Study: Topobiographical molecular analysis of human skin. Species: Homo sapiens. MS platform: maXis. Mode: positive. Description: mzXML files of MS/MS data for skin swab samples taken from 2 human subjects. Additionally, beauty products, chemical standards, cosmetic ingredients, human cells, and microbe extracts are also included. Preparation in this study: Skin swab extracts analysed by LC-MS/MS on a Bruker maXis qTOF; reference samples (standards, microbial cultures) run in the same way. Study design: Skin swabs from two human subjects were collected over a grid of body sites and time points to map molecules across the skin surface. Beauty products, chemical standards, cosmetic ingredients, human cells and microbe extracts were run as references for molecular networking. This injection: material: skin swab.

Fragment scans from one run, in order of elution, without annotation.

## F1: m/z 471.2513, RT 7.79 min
# above 60% of base peak
427.195
# 25-60%
145.120, 175.014, 177.088, 277.213, 295.226, 315.172, 319.130, 435.378
# 5-25%
105.034, 133.084, 259.199, 279.078, 429.368

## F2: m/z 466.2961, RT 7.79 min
# above 60% of base peak
177.089
# 25-60%
105.031, 427.198
# 5-25%
178.093, 251.045, 255.194, 327.251, 328.331, 428.194, 449.287
# below 5%
99.078, 176.962, 273.028, 415.265

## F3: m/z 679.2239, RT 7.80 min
# above 60% of base peak
365.134
# 25-60%
337.104
# 5-25%
338.105, 366.140
# below 5%
177.088, 199.119, 215.045, 221.131, 233.180, 251.044, 271.839, 318.197, 367.136, 664.279

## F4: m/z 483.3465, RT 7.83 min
# above 60% of base peak
125.096, 133.084, 227.125, 228.133, 435.364, 445.365, 481.381
# 25-60%
113.091, 141.108, 153.092, 239.140, 286.258, 436.372, 463.349

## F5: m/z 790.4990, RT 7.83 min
# above 60% of base peak
702.450, 773.504, 774.504, 788.602
# 25-60%
101.057, 111.042, 117.089, 129.054, 415.230, 429.249, 630.351, 669.347, 701.446, 775.516

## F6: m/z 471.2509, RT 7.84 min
# above 60% of base peak
155.141, 175.015, 183.135, 277.218, 295.224, 453.345, 455.366, 469.329
# 25-60%
119.082, 145.118, 201.033, 316.221, 319.130, 337.103

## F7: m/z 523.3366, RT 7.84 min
# above 60% of base peak
521.214
# 25-60%
177.090, 264.120, 480.399, 507.434
# 5-25%
135.076, 150.094, 209.043, 245.029, 245.060, 282.142, 485.371, 498.510, 500.180

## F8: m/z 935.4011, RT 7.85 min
# above 60% of base peak
191.104, 215.156
# 25-60%
105.028, 115.072, 177.093, 178.092, 199.123, 346.691, 528.256, 590.914, 599.288, 613.311, 814.398, 859.474

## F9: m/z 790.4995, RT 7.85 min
# above 60% of base peak
101.058, 111.043, 129.052, 215.124, 341.264, 415.230, 629.349, 755.499, 773.500, 774.512, 788.613
# 25-60%
133.086, 385.229, 429.245

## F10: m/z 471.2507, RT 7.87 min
# above 60% of base peak
313.270, 455.367
# 25-60%
105.030, 111.045, 125.094, 126.104, 172.114, 177.086, 178.093, 217.140, 277.212, 295.221, 433.349, 435.379

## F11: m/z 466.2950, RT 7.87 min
# above 60% of base peak
177.089
# 5-25%
105.031, 178.092, 185.150, 255.192, 327.252, 328.254, 449.289, 450.286, 463.335
# below 5%
129.053, 251.045, 256.198, 464.330

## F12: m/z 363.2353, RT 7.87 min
# above 60% of base peak
149.022
# 25-60%
163.074, 164.076
# 5-25%
105.034, 106.037, 121.028, 127.146, 138.134, 167.028, 243.094, 265.146, 291.150, 321.108, 341.869

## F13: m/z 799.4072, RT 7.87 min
# above 60% of base peak
577.299, 795.485, 796.488
# 25-60%
177.088, 797.490
# 5-25%
105.031, 111.043, 123.041, 129.052, 365.132, 377.194, 385.235, 578.302, 605.341

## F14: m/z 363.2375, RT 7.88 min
# above 60% of base peak
149.022
# 25-60%
163.073, 164.078
# 5-25%
99.113, 105.032, 106.036, 121.026, 150.024, 167.031, 243.101, 247.131, 265.137, 336.323
# below 5%
165.084

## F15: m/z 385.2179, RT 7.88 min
# above 60% of base peak
129.093, 167.176, 382.138
# 25-60%
129.052, 168.141, 221.196, 238.252, 274.109, 288.128, 338.335, 344.233, 359.304, 367.266, 383.310

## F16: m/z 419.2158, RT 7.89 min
# above 60% of base peak
251.045
# 25-60%
417.186
# 5-25%
133.083, 153.069, 160.985, 171.132, 172.137, 175.013, 201.114, 250.717, 252.051, 269.054, 337.097, 401.214

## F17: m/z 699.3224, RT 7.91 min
# above 60% of base peak
337.102
# 5-25%
177.108, 338.105, 339.105
# below 5%
133.085, 155.089, 163.072, 175.131, 188.103, 343.161, 365.135, 377.192, 385.229, 401.210

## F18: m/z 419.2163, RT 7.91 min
# above 60% of base peak
251.045
# 5-25%
149.023, 152.060, 152.083, 157.007, 171.070, 215.022, 239.155, 252.047, 297.271, 323.250, 349.117, 401.211, 417.181

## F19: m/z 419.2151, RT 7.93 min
# above 60% of base peak
251.044
# 25-60%
417.186
# 5-25%
95.084, 152.059, 153.055, 171.106, 171.138, 201.165, 211.150, 252.046, 299.145, 337.097, 401.212
# below 5%
151.109

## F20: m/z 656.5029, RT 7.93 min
# above 60% of base peak
177.092, 639.499
# 25-60%
105.033, 178.096, 204.148, 228.133, 295.149, 313.289, 313.312, 314.231, 338.104, 438.463, 551.458, 653.402

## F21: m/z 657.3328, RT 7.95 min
# above 60% of base peak
133.083, 178.094, 385.230, 639.500
# 25-60%
95.047, 109.010, 177.114, 229.074, 347.713, 365.130, 391.229, 476.271, 477.300, 524.343

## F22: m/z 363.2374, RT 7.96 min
# above 60% of base peak
149.021
# 5-25%
121.028, 150.024, 163.073, 247.129
# below 5%
105.033, 106.034, 122.028, 127.070, 149.963, 164.076, 167.032, 215.024, 265.139

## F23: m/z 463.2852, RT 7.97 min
# above 60% of base peak
177.089
# 5-25%
101.057, 105.032, 178.092, 269.205, 341.266
# below 5%
111.043, 123.041, 129.053, 179.094, 185.151, 195.100, 297.264, 342.270

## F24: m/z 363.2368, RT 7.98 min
# above 60% of base peak
149.022
# 5-25%
121.026, 150.024, 163.075, 164.077, 247.131
# below 5%
93.029, 105.032, 106.036, 148.939, 190.050, 213.125, 243.099, 265.142

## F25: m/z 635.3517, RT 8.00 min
# above 60% of base peak
177.089, 313.234, 377.193
# 5-25%
105.031, 111.043, 129.052, 178.092, 201.111, 314.238, 378.197, 401.214, 513.340
# below 5%
101.059, 505.234

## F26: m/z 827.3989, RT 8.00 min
# above 60% of base peak
485.285
# 25-60%
486.288
# 5-25%
177.088, 365.132, 487.294, 577.301
# below 5%
105.030, 123.041, 343.971, 355.921, 366.136, 386.747, 657.348, 813.451

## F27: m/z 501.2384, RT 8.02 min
# above 60% of base peak
141.112, 177.088
# 25-60%
95.084, 105.043, 121.012, 157.099, 159.907, 217.029, 231.158, 261.107, 319.140, 385.236, 465.354, 481.217

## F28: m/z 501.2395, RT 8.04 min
# above 60% of base peak
141.112, 177.091, 377.200, 499.342
# 25-60%
105.030, 145.063, 166.991, 167.083, 195.120, 201.114, 227.122, 267.126, 307.260, 364.258

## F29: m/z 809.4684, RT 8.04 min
# above 60% of base peak
117.088, 157.118, 175.133, 177.086, 295.689, 465.323, 469.291, 547.329, 577.385
# 25-60%
401.281, 485.284, 537.296, 614.143, 788.506

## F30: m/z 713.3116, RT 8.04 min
# above 60% of base peak
105.032, 365.135
# 25-60%
133.085, 177.090, 227.122, 233.176, 366.135, 377.198, 482.782
# 5-25%
176.133, 215.123, 255.154, 337.097, 378.202

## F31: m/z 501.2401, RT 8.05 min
# above 60% of base peak
177.090
# 25-60%
101.059, 123.077, 142.114, 155.125, 189.162, 231.052, 257.065, 284.190, 341.255, 373.214, 377.209, 463.305, 499.280

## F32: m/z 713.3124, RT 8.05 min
# above 60% of base peak
365.134
# 25-60%
105.030, 177.088, 482.273
# 5-25%
117.087, 123.044, 175.010, 346.905, 366.138, 367.143, 377.192, 379.211, 394.209, 447.291

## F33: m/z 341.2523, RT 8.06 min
# above 60% of base peak
163.073
# 25-60%
105.032
# 5-25%
105.069, 119.082, 125.099, 146.073, 156.892, 161.095, 164.075, 183.108, 205.999, 279.231, 313.167, 339.105

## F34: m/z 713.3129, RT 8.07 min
# above 60% of base peak
177.088, 365.134
# 25-60%
105.032, 337.100, 377.195, 417.186
# 5-25%
196.995, 233.173, 338.103, 366.143, 378.196, 379.197, 399.168, 693.375

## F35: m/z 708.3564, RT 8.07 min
# above 60% of base peak
365.133
# 25-60%
377.194
# 5-25%
105.031, 111.043, 123.043, 177.089, 366.135, 378.198, 691.363, 692.358
# below 5%
175.018, 343.152, 357.119, 367.139

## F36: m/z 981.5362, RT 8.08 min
# above 60% of base peak
441.207, 695.357
# 25-60%
129.052, 273.162, 485.284, 495.260, 509.301, 563.351, 709.415, 763.456, 764.462, 841.412, 977.623, 979.634

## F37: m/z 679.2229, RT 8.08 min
# above 60% of base peak
337.102, 365.132
# 25-60%
366.137
# 5-25%
338.106
# below 5%
108.082, 116.083, 129.054, 342.410, 367.142, 428.409, 525.128, 535.422, 676.461, 677.326

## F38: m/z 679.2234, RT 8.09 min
# above 60% of base peak
337.102, 365.133
# 5-25%
338.102, 366.137, 367.140
# below 5%
184.108, 199.120, 254.138, 291.070, 327.341, 339.112, 543.130, 616.461, 629.108

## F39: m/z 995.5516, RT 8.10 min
# above 60% of base peak
523.274, 991.635
# 25-60%
129.052, 267.165, 365.139, 485.282, 510.275, 549.341, 710.407, 723.388, 763.453, 869.430, 869.481, 993.660

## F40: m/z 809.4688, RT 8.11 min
# above 60% of base peak
117.090, 129.052, 210.115, 365.133, 429.247, 469.239, 509.306, 510.307, 537.303, 683.356, 723.422
# 25-60%
301.200, 413.250, 788.525

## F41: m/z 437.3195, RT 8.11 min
# above 60% of base peak
119.084, 155.007, 251.049, 399.248, 419.367
# 25-60%
105.071, 131.088, 137.062, 173.093, 174.128, 177.113, 187.148, 231.134, 389.284

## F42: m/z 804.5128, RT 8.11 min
# above 60% of base peak
215.124, 459.320, 485.283, 769.508, 787.511, 788.524
# 25-60%
101.058, 341.271, 365.135, 429.247, 486.284, 487.291, 555.388, 802.568

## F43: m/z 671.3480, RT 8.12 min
# above 60% of base peak
117.088, 213.110, 227.131, 383.199, 401.213, 639.440, 667.434, 668.493
# 25-60%
153.090, 228.124, 455.345, 470.345, 657.458, 658.409

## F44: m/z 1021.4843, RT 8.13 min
# above 60% of base peak
799.387
# 25-60%
177.088, 800.390, 817.393, 818.402
# 5-25%
111.040, 129.052, 201.110, 423.198, 545.228, 599.282, 801.403, 819.402, 881.365

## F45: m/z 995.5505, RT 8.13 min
# above 60% of base peak
177.089, 201.110, 777.404
# 25-60%
121.062, 377.189, 523.282, 563.363, 605.350, 655.322, 669.338, 869.441, 870.452, 991.639, 992.659

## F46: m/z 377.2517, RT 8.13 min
# above 60% of base peak
149.021
# 5-25%
105.039, 113.131, 133.083, 141.160, 195.120, 206.090, 223.137, 247.131, 253.055, 261.138, 266.153, 267.897, 269.200

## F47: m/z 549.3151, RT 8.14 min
# above 60% of base peak
139.074, 185.080
# 25-60%
105.061, 121.060, 133.066, 167.070, 179.069, 245.105, 309.275, 337.111, 343.072, 435.164, 492.350, 530.429

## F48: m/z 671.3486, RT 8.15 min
# above 60% of base peak
105.033, 177.090
# 25-60%
123.039, 145.104, 178.092, 327.260, 345.130, 378.196, 395.263, 399.245, 424.881, 426.411, 602.331, 668.425

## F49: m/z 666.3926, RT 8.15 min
# above 60% of base peak
177.090, 327.250
# 25-60%
105.031, 123.042, 377.193, 650.395
# 5-25%
141.109, 178.091, 179.094, 321.105, 365.131, 523.257, 524.261, 649.387

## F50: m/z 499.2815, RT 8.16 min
# above 60% of base peak
141.112, 177.086, 178.091
# 25-60%
105.033, 227.116, 237.151, 465.352
# 5-25%
97.068, 107.045, 123.039, 241.145, 265.157, 312.190, 366.185

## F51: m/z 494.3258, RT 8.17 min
# above 60% of base peak
177.089
# 5-25%
105.032, 178.093, 283.219, 293.172, 355.278
# below 5%
111.043, 129.055, 179.093, 237.105, 239.144, 356.283, 449.373, 451.343

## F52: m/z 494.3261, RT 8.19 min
# above 60% of base peak
177.089
# 5-25%
105.032, 178.092, 283.226, 355.284, 477.308
# below 5%
123.044, 123.114, 157.116, 252.205, 284.231, 352.747, 356.285, 478.321

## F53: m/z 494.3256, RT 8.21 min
# above 60% of base peak
177.089
# 5-25%
105.031, 178.093, 283.224, 355.282, 356.281, 477.326
# below 5%
95.088, 101.057, 106.034, 132.103, 179.097, 284.226, 491.327

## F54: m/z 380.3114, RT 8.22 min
# above 60% of base peak
141.162, 223.143
# 25-60%
142.163, 149.022
# 5-25%
99.113, 116.051, 131.088, 170.000, 199.146, 243.944, 251.091, 277.215, 363.293, 364.312

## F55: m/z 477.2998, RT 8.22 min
# above 60% of base peak
177.088
# 25-60%
105.032
# 5-25%
106.037, 111.043, 113.108, 129.051, 149.022, 178.091, 223.146, 283.232, 341.266, 355.284, 356.277, 459.276

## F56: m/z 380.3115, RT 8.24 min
# above 60% of base peak
141.162, 223.144
# 5-25%
117.071, 132.003, 133.085, 140.969, 142.166, 143.168, 149.013, 153.125, 157.109, 217.967, 217.994, 363.300

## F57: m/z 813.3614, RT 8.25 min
# above 60% of base peak
105.031, 177.090, 365.137, 499.303
# 25-60%
123.045, 175.010, 175.132, 178.094, 221.143, 226.754, 234.176, 385.281, 453.320, 455.376

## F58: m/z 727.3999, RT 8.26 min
# above 60% of base peak
365.134
# 5-25%
141.163, 223.144, 363.299, 366.137
# below 5%
117.088, 142.167, 251.044, 364.303, 367.140

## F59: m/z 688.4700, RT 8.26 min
# above 60% of base peak
685.392, 686.393
# 25-60%
227.126, 397.217, 415.229, 483.363, 484.373, 653.459
# 5-25%
117.090, 177.085, 398.212, 399.227, 416.233, 654.467

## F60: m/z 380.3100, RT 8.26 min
# above 60% of base peak
141.161
# 25-60%
223.142
# 5-25%
99.116, 142.167, 149.023, 213.163, 217.076, 224.145, 337.099, 353.061, 361.176, 361.259, 363.302, 364.305

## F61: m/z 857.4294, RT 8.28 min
# above 60% of base peak
177.090, 499.301
# 25-60%
111.043, 201.110, 313.234, 423.194, 735.430, 745.340
# 5-25%
129.054, 481.275, 535.323, 599.283, 623.308, 853.504

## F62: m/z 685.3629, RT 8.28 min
# above 60% of base peak
105.030, 177.086, 321.110
# 25-60%
101.058, 129.054, 178.107, 313.864, 345.130, 378.205, 385.279, 399.172, 682.451, 682.531, 683.365

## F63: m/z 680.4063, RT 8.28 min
# above 60% of base peak
177.088, 365.132
# 25-60%
337.102, 341.267, 377.193
# 5-25%
105.032, 111.043, 178.092, 338.107, 342.268, 366.138, 378.199, 541.373, 663.411

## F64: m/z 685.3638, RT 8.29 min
# above 60% of base peak
177.089
# 25-60%
105.032, 178.093, 341.265
# 5-25%
123.040, 179.094, 342.273, 345.129, 366.134, 377.196, 378.197, 385.272, 545.232, 546.235

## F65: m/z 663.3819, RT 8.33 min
# above 60% of base peak
177.089, 341.267
# 25-60%
377.194
# 5-25%
105.032, 111.043, 178.092, 342.269, 378.199, 541.372
# below 5%
123.043, 379.198, 401.217, 505.240, 542.377

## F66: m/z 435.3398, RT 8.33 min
# above 60% of base peak
155.045, 295.201
# 25-60%
141.161, 231.233, 277.189
# 5-25%
137.032, 154.926, 156.044, 213.044, 223.144, 288.935, 296.201, 297.204, 313.291

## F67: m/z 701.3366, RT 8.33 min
# above 60% of base peak
337.103
# 25-60%
338.106
# 5-25%
164.076, 177.086, 339.107, 353.390, 365.136
# below 5%
124.078, 127.007, 133.085, 377.208, 384.086, 569.679, 685.475

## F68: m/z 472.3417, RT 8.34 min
# above 60% of base peak
153.053, 171.063, 283.187
# 5-25%
93.073, 125.056, 153.095, 154.057, 172.068, 231.095, 284.193, 288.226, 301.202, 325.198, 455.323

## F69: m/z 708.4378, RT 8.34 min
# above 60% of base peak
365.134
# 25-60%
366.137
# 5-25%
177.087
# below 5%
176.136, 186.121, 325.707, 367.197, 377.189, 385.287, 397.253, 521.361, 541.368, 559.306, 706.395

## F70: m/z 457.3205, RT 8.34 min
# above 60% of base peak
153.053, 171.063
# 25-60%
154.057, 283.185, 386.282
# 5-25%
107.047, 139.040, 214.102, 227.114, 317.179, 385.304, 415.387, 455.187, 455.326

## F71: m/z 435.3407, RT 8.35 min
# above 60% of base peak
155.045, 295.200
# 25-60%
137.034, 141.161
# 5-25%
142.167, 153.029, 223.145, 231.228, 239.144, 251.048, 277.190, 278.194, 296.205, 417.345

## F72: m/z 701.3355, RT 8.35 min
# above 60% of base peak
337.102
# 25-60%
338.106
# 5-25%
102.065, 105.034, 107.086, 139.108, 177.091, 191.095, 237.872, 309.180, 338.349, 376.737, 513.893, 532.312

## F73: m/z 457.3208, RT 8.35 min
# above 60% of base peak
385.284
# 25-60%
144.076, 153.052, 171.065, 227.115, 257.244, 260.247, 283.191, 351.177, 425.328, 437.352, 440.359, 441.336, 455.184

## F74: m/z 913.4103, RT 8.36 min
# above 60% of base peak
599.277
# 25-60%
527.227, 617.294
# 5-25%
105.033, 132.108, 177.089, 294.057, 378.191, 477.249, 477.322, 578.305, 579.308, 685.387, 893.445

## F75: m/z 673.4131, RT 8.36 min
# above 60% of base peak
105.031, 121.060, 175.011, 274.170, 275.173, 279.082, 295.150, 313.161, 393.118
# 25-60%
233.076, 261.837, 314.153, 353.154, 365.129

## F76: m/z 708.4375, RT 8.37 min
# above 60% of base peak
365.133
# 25-60%
366.137
# 5-25%
367.145, 705.353
# below 5%
163.035, 175.132, 177.087, 232.130, 262.194, 269.209, 322.896, 337.100, 368.139, 659.348

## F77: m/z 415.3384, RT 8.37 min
# above 60% of base peak
401.215
# 25-60%
95.084, 107.078, 118.071, 121.065, 137.036, 157.101, 163.070, 189.015, 197.128, 201.163, 209.133, 273.050, 398.340

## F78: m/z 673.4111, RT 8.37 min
# above 60% of base peak
261.121, 273.171, 313.161
# 25-60%
111.043, 153.029, 205.078, 274.173, 295.149, 365.133, 397.131, 485.002, 533.288, 568.413, 670.501

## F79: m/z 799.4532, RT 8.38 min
# above 60% of base peak
365.133
# 5-25%
117.088, 141.111, 366.136, 435.358
# below 5%
147.063, 201.109, 207.039, 241.210, 337.103, 416.968, 458.346, 720.986, 779.509

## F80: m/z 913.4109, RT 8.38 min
# above 60% of base peak
477.319
# 25-60%
177.089, 377.193, 478.318, 617.290
# 5-25%
117.058, 120.087, 201.113, 435.357, 479.330, 527.219, 577.292, 578.309, 601.271

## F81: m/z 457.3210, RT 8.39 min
# above 60% of base peak
153.052, 171.064
# 25-60%
199.165, 385.278
# 5-25%
112.085, 135.045, 149.024, 200.168, 275.269, 317.177, 441.353, 455.190, 455.319, 455.379

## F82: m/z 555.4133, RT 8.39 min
# above 60% of base peak
254.136
# 5-25%
107.047, 162.125, 163.108, 190.118, 208.131, 209.130, 218.122, 236.127, 237.135, 252.122, 255.140, 366.260, 478.378

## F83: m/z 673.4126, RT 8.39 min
# above 60% of base peak
313.158, 393.132
# 25-60%
120.979, 201.107, 217.099, 231.086, 283.259, 295.147, 365.132, 510.388, 568.437, 635.487, 670.401, 670.512

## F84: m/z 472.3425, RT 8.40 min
# above 60% of base peak
171.063
# 25-60%
153.052
# 5-25%
125.058, 172.067, 283.188
# below 5%
97.064, 107.048, 135.042, 154.056, 173.071, 189.076, 284.192, 285.201, 395.315

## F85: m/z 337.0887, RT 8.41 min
# above 60% of base peak
303.301, 321.312
# 25-60%
128.110, 142.121, 147.116, 153.125, 191.175, 198.182, 212.195, 233.224, 239.026, 247.241, 303.335, 335.175

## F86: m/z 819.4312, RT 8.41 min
# above 60% of base peak
477.318
# 25-60%
365.133, 478.317
# 5-25%
125.055, 153.051, 155.129, 171.066, 337.107, 366.141, 367.140, 458.337, 479.318, 505.303, 817.406

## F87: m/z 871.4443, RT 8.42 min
# above 60% of base peak
500.371, 560.385
# 25-60%
105.031, 111.041, 177.091, 236.127, 365.134, 423.196, 435.349, 549.334, 561.396, 867.533
# 5-25%
320.243, 436.361

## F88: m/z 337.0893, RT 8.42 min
# above 60% of base peak
109.097, 303.301, 321.314
# 25-60%
111.117, 125.094, 128.101, 142.127, 153.123, 163.143, 205.194, 226.219, 233.225, 254.242, 282.277

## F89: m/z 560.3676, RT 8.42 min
# above 60% of base peak
558.373
# 25-60%
133.057, 148.112, 190.118, 197.079, 239.092, 255.139, 257.102, 323.299, 337.107, 369.222, 557.343
# 5-25%
227.224, 257.138

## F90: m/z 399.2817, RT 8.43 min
# above 60% of base peak
111.115, 245.125, 259.148
# 25-60%
105.032, 175.008, 190.170, 200.070, 244.917, 299.170, 301.164, 314.291, 322.946, 337.107, 397.293

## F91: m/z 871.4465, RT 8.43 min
# above 60% of base peak
177.088
# 25-60%
105.032, 171.096, 221.137, 365.140, 435.357, 477.315, 546.232, 558.368, 560.388, 561.382, 599.286, 749.448, 868.528
